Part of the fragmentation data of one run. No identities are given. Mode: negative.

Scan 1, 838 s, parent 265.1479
mz,intensity
265.1467,999

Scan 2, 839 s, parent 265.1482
mz,intensity
265.1490,999
246.8447,91

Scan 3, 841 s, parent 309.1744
mz,intensity
309.1740,999

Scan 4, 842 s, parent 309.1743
mz,intensity
309.1727,999

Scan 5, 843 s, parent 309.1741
mz,intensity
309.1746,999
133.4690,108

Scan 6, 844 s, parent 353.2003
mz,intensity
353.2004,999
188.9405,165

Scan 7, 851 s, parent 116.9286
mz,intensity
116.9289,999
100.9258,339

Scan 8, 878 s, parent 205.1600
mz,intensity
205.1603,999
189.1287,87

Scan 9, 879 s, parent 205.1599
mz,intensity
205.1601,999
189.1277,88

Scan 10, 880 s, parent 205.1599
mz,intensity
205.1599,999
112.0455,69

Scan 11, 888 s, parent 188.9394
mz,intensity
126.9052,999

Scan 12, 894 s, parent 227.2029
mz,intensity
227.2039,999
188.9391,592
140.9752,424
206.9495,368
122.9677,257

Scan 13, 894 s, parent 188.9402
mz,intensity
126.9056,999
188.9365,243

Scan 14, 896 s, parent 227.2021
mz,intensity
227.2024,999
188.9413,308

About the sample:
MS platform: Bruker timsTOF
Study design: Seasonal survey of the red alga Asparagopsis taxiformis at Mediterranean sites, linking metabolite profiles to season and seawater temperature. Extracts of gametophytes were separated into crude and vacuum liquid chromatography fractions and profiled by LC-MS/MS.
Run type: blank
Data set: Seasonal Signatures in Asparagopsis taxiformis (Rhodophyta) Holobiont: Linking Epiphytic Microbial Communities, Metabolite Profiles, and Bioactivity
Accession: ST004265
